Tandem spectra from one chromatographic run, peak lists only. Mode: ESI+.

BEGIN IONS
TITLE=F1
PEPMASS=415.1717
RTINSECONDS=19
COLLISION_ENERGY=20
235.110 57
197.100 48
189.092 93
179.073 100
158.111 43
113.901 60
END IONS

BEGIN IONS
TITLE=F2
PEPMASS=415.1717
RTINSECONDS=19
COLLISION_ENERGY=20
353.148 96
211.148 100
161.059 88
122.050 100
END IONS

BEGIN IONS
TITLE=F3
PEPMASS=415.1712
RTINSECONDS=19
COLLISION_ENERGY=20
310.152 100
261.093 42
235.041 63
218.090 71
198.136 60
179.151 38
128.060 38
118.086 37
106.075 38
103.037 37
END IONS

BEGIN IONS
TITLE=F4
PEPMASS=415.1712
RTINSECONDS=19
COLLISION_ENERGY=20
269.100 100
253.204 29
210.118 40
201.091 34
194.090 47
173.063 48
167.072 34
131.084 29
108.081 37
END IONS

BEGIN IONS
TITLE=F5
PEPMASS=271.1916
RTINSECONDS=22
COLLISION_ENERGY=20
212.090 41
197.102 63
174.090 100
155.091 52
142.910 46
117.070 65
115.954 52
109.067 43
107.086 41
105.066 89
END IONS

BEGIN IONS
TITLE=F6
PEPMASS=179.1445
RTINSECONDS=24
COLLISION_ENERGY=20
135.121 69
131.096 100
123.855 90
120.089 62
107.086 83
END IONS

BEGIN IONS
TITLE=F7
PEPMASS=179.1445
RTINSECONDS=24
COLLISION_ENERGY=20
163.056 27
161.132 49
150.118 52
136.120 34
135.125 27
123.085 100
121.106 27
119.092 28
119.084 69
105.075 27
END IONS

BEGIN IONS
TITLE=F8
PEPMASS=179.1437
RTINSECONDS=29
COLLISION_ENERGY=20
179.147 56
161.128 80
153.122 67
139.068 46
135.129 48
135.116 100
135.080 46
123.079 59
106.073 44
105.068 96
END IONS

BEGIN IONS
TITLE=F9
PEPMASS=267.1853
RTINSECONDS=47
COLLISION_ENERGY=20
211.126 19
211.113 17
185.101 25
184.100 100
183.093 33
182.082 33
167.075 20
166.064 43
118.046 24
107.057 14
END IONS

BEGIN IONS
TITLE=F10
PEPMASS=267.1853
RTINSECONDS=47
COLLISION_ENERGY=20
211.122 17
185.108 36
184.106 43
184.098 100
183.098 35
183.089 43
169.090 31
167.078 41
167.067 23
166.066 71
END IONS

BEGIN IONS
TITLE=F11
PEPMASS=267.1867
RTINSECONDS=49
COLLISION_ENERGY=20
212.131 15
211.126 18
185.097 26
184.100 100
183.099 16
183.089 52
182.080 16
168.085 12
166.064 51
119.052 11
END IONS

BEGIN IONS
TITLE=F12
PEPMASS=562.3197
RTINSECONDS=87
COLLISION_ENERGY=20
529.278 9
528.280 16
527.275 100
458.240 8
457.257 9
443.222 11
383.230 8
312.982 9
281.139 68
127.040 9
END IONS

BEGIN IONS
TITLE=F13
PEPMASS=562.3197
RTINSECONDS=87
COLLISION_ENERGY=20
528.279 51
527.282 100
444.230 95
443.221 19
295.156 26
231.191 17
211.107 37
169.046 17
127.042 59
109.028 14
END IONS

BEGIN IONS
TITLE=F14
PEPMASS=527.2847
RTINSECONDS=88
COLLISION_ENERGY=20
415.212 30
341.157 45
306.152 31
296.156 56
295.145 41
211.097 31
128.046 64
127.035 100
END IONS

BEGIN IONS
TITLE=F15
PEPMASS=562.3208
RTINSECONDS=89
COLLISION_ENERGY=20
528.287 100
527.304 39
527.269 60
485.282 33
443.235 42
443.214 26
398.235 17
221.066 16
127.038 66
109.030 24
END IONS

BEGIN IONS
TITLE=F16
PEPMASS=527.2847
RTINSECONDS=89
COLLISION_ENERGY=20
347.797 33
281.145 36
253.109 45
236.066 37
211.097 100
197.086 25
128.047 65
127.046 27
109.034 72
109.023 40
END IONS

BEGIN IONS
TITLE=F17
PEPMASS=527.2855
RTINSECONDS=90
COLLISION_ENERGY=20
443.208 54
383.214 26
355.161 58
295.165 39
215.230 47
211.968 75
211.102 26
197.082 29
127.050 85
127.038 100
END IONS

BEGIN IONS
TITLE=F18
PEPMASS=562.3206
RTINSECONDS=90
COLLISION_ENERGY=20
529.309 12
528.296 19
527.288 100
485.266 11
443.231 34
355.172 27
281.147 12
169.050 14
127.039 26
109.031 35
END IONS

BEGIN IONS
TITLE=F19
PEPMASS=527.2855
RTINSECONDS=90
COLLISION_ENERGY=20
486.288 15
397.226 14
295.156 12
211.109 18
198.092 11
197.080 26
127.034 100
127.017 14
109.029 35
108.993 13
END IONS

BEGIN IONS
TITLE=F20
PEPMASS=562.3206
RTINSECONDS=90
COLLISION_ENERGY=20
528.285 28
527.279 54
457.254 14
443.226 100
401.223 11
336.263 23
239.089 16
197.073 13
127.041 14
109.032 28
END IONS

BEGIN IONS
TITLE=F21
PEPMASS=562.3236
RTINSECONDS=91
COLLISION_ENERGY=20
528.289 18
527.285 100
485.261 12
443.234 25
306.347 10
295.137 19
271.090 26
197.084 9
169.049 9
127.035 47
END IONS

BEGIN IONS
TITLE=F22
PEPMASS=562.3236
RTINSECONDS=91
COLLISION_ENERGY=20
528.313 23
527.291 74
527.268 73
485.284 22
443.225 100
398.246 27
383.200 22
239.081 22
127.040 60
109.026 36
END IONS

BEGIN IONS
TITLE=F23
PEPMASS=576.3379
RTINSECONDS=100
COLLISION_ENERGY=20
542.307 47
541.301 100
500.305 14
499.315 15
499.283 20
457.254 22
457.230 16
356.190 15
295.150 24
127.037 12
END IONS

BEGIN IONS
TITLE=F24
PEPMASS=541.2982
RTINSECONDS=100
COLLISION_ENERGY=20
541.303 39
499.311 29
499.284 24
483.230 23
297.147 19
295.145 19
211.097 100
169.047 18
127.035 95
109.025 26
END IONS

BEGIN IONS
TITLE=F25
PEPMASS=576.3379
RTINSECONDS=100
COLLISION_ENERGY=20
542.305 18
541.316 44
541.296 100
499.278 46
458.248 40
457.245 59
355.156 23
295.155 21
211.092 36
127.035 35
END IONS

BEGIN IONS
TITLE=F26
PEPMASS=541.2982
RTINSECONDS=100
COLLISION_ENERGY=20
295.159 16
295.137 20
266.846 32
253.115 42
211.107 19
211.095 17
135.083 21
127.041 100
127.032 62
END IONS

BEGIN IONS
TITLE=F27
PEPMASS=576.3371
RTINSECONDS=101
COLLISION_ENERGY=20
547.561 42
543.311 32
541.307 100
541.288 44
499.279 49
458.236 31
457.247 55
457.225 51
355.171 28
127.037 44
END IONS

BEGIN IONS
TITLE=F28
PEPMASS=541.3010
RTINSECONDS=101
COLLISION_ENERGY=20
500.293 11
483.000 11
457.248 10
313.166 11
295.143 13
284.135 27
253.095 21
211.109 11
127.043 100
109.030 21
END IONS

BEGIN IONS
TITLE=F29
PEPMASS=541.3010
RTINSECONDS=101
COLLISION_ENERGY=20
500.293 23
457.235 19
355.152 26
253.105 100
213.103 24
211.113 19
211.094 71
127.040 81
109.030 62
109.024 28
END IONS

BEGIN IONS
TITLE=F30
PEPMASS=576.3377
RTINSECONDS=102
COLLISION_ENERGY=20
542.311 15
541.299 100
500.285 12
499.292 14
457.248 28
356.178 9
295.155 10
211.096 23
127.041 13
109.026 12
END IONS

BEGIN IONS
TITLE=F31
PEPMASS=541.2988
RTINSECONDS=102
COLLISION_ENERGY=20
499.285 100
398.219 49
358.861 31
355.181 69
298.923 24
295.163 30
211.097 27
146.980 36
127.047 50
127.033 79
END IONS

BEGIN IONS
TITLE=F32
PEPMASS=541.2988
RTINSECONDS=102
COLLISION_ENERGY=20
500.267 17
335.692 22
295.159 17
211.103 87
127.052 37
127.039 100
109.025 15
END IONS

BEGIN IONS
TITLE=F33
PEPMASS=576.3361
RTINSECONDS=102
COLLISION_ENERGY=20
550.752 29
541.299 100
541.272 22
499.282 34
458.244 23
457.245 80
356.193 35
295.154 23
127.040 31
109.026 25
END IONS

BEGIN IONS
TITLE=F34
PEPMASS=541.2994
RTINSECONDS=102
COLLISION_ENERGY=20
500.275 9
397.225 16
295.160 10
254.084 11
253.037 12
211.103 23
211.091 26
193.081 26
127.040 100
127.017 15
END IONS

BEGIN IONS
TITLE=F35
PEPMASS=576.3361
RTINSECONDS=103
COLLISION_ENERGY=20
542.301 18
541.302 90
541.282 59
499.284 33
459.238 19
457.241 100
397.227 18
253.115 34
127.038 26
109.029 24
END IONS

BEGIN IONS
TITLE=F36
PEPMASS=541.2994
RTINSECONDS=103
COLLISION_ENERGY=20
523.046 14
400.220 11
295.167 16
287.224 17
212.101 13
211.101 100
211.086 14
170.055 11
169.049 15
127.037 61
END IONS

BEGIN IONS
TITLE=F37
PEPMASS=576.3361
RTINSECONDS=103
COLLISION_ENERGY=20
573.442 27
542.291 22
541.301 100
541.271 30
458.233 21
457.242 58
355.186 21
211.098 28
127.036 54
109.030 35
END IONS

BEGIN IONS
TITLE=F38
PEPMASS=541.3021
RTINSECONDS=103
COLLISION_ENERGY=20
541.297 51
397.236 16
295.153 100
127.044 52
127.037 61
104.102 20
END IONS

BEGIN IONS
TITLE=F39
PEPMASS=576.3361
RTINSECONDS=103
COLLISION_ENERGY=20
541.303 100
500.293 12
500.263 12
499.294 16
457.247 55
457.223 20
355.171 15
295.150 23
211.103 30
127.035 14
END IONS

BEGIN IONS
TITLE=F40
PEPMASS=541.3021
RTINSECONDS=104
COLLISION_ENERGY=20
482.859 10
458.264 9
337.171 15
313.195 10
295.163 9
285.980 9
253.101 12
211.095 20
127.040 100
109.034 12
END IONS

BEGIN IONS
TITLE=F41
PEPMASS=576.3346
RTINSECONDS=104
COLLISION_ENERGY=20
542.294 21
541.300 100
499.292 55
459.238 32
457.251 22
457.228 27
415.016 30
295.161 25
211.095 32
127.040 63
END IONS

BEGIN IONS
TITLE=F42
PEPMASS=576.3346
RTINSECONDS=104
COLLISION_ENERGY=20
542.283 22
541.330 28
541.299 100
458.216 21
457.245 74
415.231 43
295.163 22
211.104 22
211.089 91
127.037 24
END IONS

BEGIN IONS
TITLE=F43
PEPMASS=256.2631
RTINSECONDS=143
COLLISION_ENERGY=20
169.095 66
142.123 97
103.097 100
102.091 62
END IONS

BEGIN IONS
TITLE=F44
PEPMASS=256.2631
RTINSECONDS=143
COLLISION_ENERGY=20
242.241 53
199.052 43
179.066 74
148.122 43
147.109 51
123.081 47
102.097 55
102.089 100
END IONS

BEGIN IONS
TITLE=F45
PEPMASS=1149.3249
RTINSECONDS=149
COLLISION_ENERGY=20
1144.303 50
1072.672 58
1016.160 43
820.387 100
669.304 54
639.318 51
588.309 82
487.265 46
469.247 43
356.161 79
END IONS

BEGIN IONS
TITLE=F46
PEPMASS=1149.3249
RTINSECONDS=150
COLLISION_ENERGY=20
1017.139 36
820.388 53
658.321 33
657.338 38
639.306 70
588.311 35
487.258 58
470.235 33
469.250 100
356.161 80
END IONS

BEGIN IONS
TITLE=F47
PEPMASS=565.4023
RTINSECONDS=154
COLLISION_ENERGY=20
565.397 79
473.306 47
317.223 29
197.133 39
184.073 100
183.116 43
181.113 32
173.130 29
143.085 30
121.103 36
END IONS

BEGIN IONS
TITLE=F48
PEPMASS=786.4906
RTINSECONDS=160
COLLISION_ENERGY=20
646.475 57
646.430 21
645.503 26
645.474 100
620.105 35
613.451 70
278.190 27
277.177 98
231.183 21
137.985 39
END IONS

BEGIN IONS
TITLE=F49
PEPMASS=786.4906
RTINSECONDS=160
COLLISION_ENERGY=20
786.490 37
646.457 24
645.472 68
614.459 18
614.428 30
613.451 45
613.426 22
277.183 100
277.165 33
249.185 15
END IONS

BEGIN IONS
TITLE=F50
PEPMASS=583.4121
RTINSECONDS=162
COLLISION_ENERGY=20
583.404 100
491.351 79
223.132 39
221.152 100
197.130 41
171.100 39
169.100 39
133.103 60
121.105 59
119.084 37
END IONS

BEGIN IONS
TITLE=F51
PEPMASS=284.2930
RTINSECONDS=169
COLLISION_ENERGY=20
284.292 100
195.197 4
175.106 5
149.043 8
102.088 7
END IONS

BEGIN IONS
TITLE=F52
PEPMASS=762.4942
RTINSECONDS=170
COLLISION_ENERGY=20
762.499 31
731.485 35
730.464 30
622.482 19
621.471 80
590.445 28
589.463 47
589.431 24
476.247 24
277.182 100
END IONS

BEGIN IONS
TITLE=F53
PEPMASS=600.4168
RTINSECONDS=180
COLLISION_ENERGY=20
221.154 100
221.132 51
197.133 39
196.122 46
171.116 40
165.086 36
159.116 59
157.103 39
145.099 45
133.103 61
END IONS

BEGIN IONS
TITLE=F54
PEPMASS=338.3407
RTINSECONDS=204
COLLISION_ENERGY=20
338.336 51
237.239 31
177.120 100
156.132 51
153.126 54
135.115 64
121.106 32
109.096 32
109.086 56
107.083 71
END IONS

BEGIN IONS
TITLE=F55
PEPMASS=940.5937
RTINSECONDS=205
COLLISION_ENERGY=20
631.253 52
631.218 38
630.219 38
629.216 100
600.461 80
599.455 67
582.450 30
557.184 33
335.252 27
321.239 30
END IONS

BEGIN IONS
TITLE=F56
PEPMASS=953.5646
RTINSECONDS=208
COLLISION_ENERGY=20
953.565 33
631.227 22
630.224 55
630.172 6
629.222 100
569.193 7
558.200 8
557.196 28
556.194 45
335.256 8
END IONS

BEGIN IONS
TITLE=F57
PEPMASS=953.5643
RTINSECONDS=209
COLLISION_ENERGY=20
953.561 19
630.225 31
629.222 49
614.491 21
613.482 69
595.468 22
556.189 27
336.257 23
335.257 100
261.223 14
END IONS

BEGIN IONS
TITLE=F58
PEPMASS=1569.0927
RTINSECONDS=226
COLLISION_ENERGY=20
794.564 15
793.562 51
792.559 70
615.491 11
614.484 60
613.480 100
595.470 18
337.273 11
336.260 13
335.257 42
END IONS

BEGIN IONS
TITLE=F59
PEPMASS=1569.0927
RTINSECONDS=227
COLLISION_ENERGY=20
794.563 15
793.561 47
792.557 63
615.487 15
614.483 56
613.479 100
596.475 10
595.469 17
336.261 11
335.255 38
END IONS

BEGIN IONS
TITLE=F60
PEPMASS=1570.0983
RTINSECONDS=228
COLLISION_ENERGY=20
794.566 33
793.561 77
792.557 57
615.484 32
614.484 100
613.478 98
596.474 15
595.471 15
336.259 22
335.258 43
END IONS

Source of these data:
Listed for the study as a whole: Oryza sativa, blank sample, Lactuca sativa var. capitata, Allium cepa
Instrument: Waters Xevo G2 Q-Tof
This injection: growth med: soil (promix and vermiculite); organism: Cichorium intybus; tissue: leaf, stem; cultivar: Trevino
Data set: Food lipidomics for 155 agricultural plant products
